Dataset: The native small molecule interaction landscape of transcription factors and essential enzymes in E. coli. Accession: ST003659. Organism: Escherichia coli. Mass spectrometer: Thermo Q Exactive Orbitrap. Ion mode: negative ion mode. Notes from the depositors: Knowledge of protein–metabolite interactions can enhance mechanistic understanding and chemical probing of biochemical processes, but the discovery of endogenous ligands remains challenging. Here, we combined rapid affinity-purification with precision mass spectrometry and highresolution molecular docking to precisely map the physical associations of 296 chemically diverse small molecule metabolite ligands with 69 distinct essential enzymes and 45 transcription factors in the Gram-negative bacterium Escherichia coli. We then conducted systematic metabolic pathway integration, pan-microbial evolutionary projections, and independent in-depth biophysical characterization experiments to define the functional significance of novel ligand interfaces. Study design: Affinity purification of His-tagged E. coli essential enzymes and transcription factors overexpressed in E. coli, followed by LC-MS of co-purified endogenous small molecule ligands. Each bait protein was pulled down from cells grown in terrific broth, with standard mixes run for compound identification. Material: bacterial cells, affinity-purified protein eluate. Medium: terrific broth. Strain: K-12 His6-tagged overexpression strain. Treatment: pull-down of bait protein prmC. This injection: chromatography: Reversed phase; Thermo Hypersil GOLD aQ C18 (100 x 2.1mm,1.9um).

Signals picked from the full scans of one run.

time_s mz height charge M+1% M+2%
320 223.097 1.7e4 - - -
320 233.066 1.4e4 - - -
321 178.902 8.5e4 - - -
321 387.202 2.3e4 - - -
321 269.077 1.9e4 - - -
321 249.097 1.4e4 - - -
324 244.874 6.5e4 - - -
324 162.048 2.0e4 - - -
326 284.867 4.9e4 - - -
328 190.954 3.3e4 - - -
328 168.056 1.7e4 - - -
329 285.207 3.1e4 - - -
329 197.902 2.8e4 - - -
329 177.055 2.2e4 - - -
329 218.895 1.8e4 - - -
329 165.058 1.7e4 - - -
330 161.063 2.6e4 - - -
330 350.838 2.3e4 - - -
330 139.050 1.8e4 - - -
330 253.082 1.6e4 - - -
330 157.068 1.3e4 - - -
331 311.186 1.3e5 - - -
331 179.074 1.1e5 - - -
331 215.164 6.4e4 - - -
331 145.068 1.7e4 - - -
333 138.909 2.1e4 - - -
333 206.949 2.1e4 - - -
333 296.919 1.9e4 - - -
333 228.160 1.8e4 - - -
333 171.846 1.7e4 - - -
333 262.852 1.5e4 - - -
333 341.160 1.5e4 - - -
334 390.831 3.3e4 - - -
334 107.016 1.5e4 - - -
337 188.938 7.8e4 - - -
337 456.803 2.5e4 - - -
337 181.050 2.1e4 - - -
337 190.980 1.7e4 - - -
337 234.932 1.6e4 - - -
337 219.050 1.6e4 - - -
338 277.144 8.7e4 - - -
338 160.083 3.9e4 - - -
338 299.186 2.9e4 - - -
338 140.977 2.7e4 - - -
338 196.024 1.7e4 - - -
338 127.014 1.7e4 - - -
339 150.008 2.7e4 - - -
340 161.081 3.1e4 - - -
340 324.859 1.7e4 - - -
342 122.966 8.7e4 - - -
342 440.860 4.0e4 - - -
342 147.080 2.3e4 - - -
342 546.824 2.2e4 - - -
342 202.952 1.6e4 - - -
342 612.795 1.5e4 - - -
343 334.896 9.6e4 - - -
343 400.867 7.2e4 - - -
343 166.956 3.0e4 - - -
344 244.985 1.4e5 - - -
344 180.988 7.5e4 - - -
344 184.967 5.2e4 - - -
344 506.831 2.6e4 - - -
344 188.100 1.4e4 - - -
345 125.899 9.2e4 - - -
345 362.890 1.4e4 - - -
347 294.903 4.8e4 - - -
347 256.926 2.2e4 - - -
347 163.078 2.1e4 - - -
347 297.170 1.6e4 - - -
347 230.945 1.3e4 - - -
348 162.018 1.9e4 - - -
349 144.974 2.2e4 - - -
349 175.086 1.7e4 - - -
351 271.228 1.6e4 - - -
352 174.949 1.8e4 - - -
352 118.941 1.7e4 - - -
352 210.113 1.6e4 - - -
352 271.155 1.5e4 - - -
353 181.035 2.7e4 - - -
353 226.006 2.1e4 - - -
353 389.181 1.8e4 - - -
354 391.197 1.6e4 - - -
356 189.127 1.6e4 - - -
357 173.956 1.0e5 1 14 -
357 174.954 7.0e4 - - -
357 156.943 3.7e4 - - -
357 210.040 2.2e4 - - -
357 146.965 1.9e4 - - -
357 269.077 1.9e4 - - -
357 307.139 1.7e4 - - -
357 125.034 1.7e4 - - -
357 242.103 1.7e4 - - -
357 194.081 1.4e4 - - -
358 237.113 3.7e4 - - -
358 138.909 1.7e4 - - -
359 209.081 2.2e4 - - -
359 216.829 2.1e4 - - -
359 311.222 2.0e4 - - -
359 293.124 1.9e4 - - -
359 170.035 1.7e4 - - -
361 271.191 4.2e4 - - -
361 185.111 2.1e4 - - -
361 234.932 1.5e4 - - -
362 165.003 2.3e4 - - -
362 302.985 2.3e4 - - -
362 223.097 1.6e4 - - -
366 433.243 1.8e4 - - -
366 188.100 1.8e4 - - -
366 130.991 1.7e4 - - -
366 359.207 1.5e4 - - -
367 166.992 6.4e4 - - -
367 155.946 5.4e4 - - -
367 219.050 2.0e4 - - -
367 202.108 1.8e4 - - -
367 249.098 1.8e4 - - -
367 221.066 1.6e4 - - -
368 230.945 2.0e4 - - -
370 230.985 1.1e5 - - -
370 270.207 5.6e4 - - -
370 208.934 4.8e4 - - -
370 261.222 2.5e4 - - -
370 193.034 2.3e4 - - -
371 191.019 7.5e4 - - -
371 166.983 3.0e4 - - -
371 176.935 2.7e4 - - -
371 195.050 2.5e4 - - -
371 301.038 1.9e4 - - -
372 327.181 8.1e4 - - -
372 235.953 8.0e4 - - -
372 163.024 5.0e4 - - -
372 118.997 4.1e4 - - -
372 175.024 3.9e4 - - -
372 290.893 3.7e4 - - -
372 297.170 3.5e4 - - -
372 313.931 3.3e4 - - -
372 196.894 2.5e4 - - -
372 157.013 2.5e4 - - -
372 179.034 2.3e4 - - -
372 368.870 2.3e4 - - -
372 172.974 2.2e4 - - -
372 210.931 2.2e4 - - -
372 307.139 2.0e4 - - -
372 231.050 1.9e4 - - -
372 210.113 1.7e4 - - -
373 135.029 5.8e4 - - -
373 171.977 2.8e4 - - -
373 234.157 2.4e4 - - -
373 295.155 2.3e4 - - -
373 287.150 1.7e4 - - -
375 193.090 1.2e5 - - -
375 294.831 1.1e5 1 30 -
375 400.762 3.3e4 - - -
375 176.894 2.9e4 - - -
375 153.966 2.2e4 - - -
375 196.024 1.9e4 - - -
375 396.762 1.9e4 - - -
375 209.118 1.8e4 - - -
375 174.048 1.6e4 - - -
376 350.860 9.8e4 1 28 -
376 398.761 2.5e4 - - -
376 158.992 2.2e4 - - -
376 127.002 2.0e4 - - -
378 187.133 3.4e4 - - -
378 165.058 2.3e4 - - -
378 269.175 1.9e4 - - -
378 403.197 1.9e4 - - -
380 217.853 1.1e5 - - -
380 236.979 1.1e5 - - -
380 274.880 6.4e4 - - -
380 255.196 6.4e4 - - -
380 214.858 6.0e4 - - -
380 339.796 2.7e4 - - -
380 181.049 2.1e4 - - -
381 218.104 6.9e4 - - -
381 307.154 2.7e4 - - -
381 181.013 1.8e4 - - -
381 242.103 1.7e4 - - -
382 256.846 5.9e4 - - -
382 294.982 5.2e4 - - -
382 270.888 4.0e4 - - -
382 369.300 3.8e4 - - -
382 357.228 2.4e4 - - -
382 195.065 2.3e4 - - -
382 150.956 2.2e4 - - -
383 140.985 3.0e4 - - -
383 300.018 3.0e4 - - -
383 249.149 2.3e4 - - -
383 180.066 2.1e4 - - -
383 223.097 1.8e4 - - -
385 270.904 5.8e4 - - -
385 209.081 2.4e4 - - -
385 285.170 2.2e4 - - -
386 130.086 5.1e4 - - -
386 131.016 2.5e4 - - -
387 169.122 3.2e4 - - -
388 250.144 6.5e4 - - -
388 209.154 3.8e4 - - -
388 138.018 3.4e4 - - -
388 226.108 2.2e4 - - -
390 236.105 1.0e5 - - -
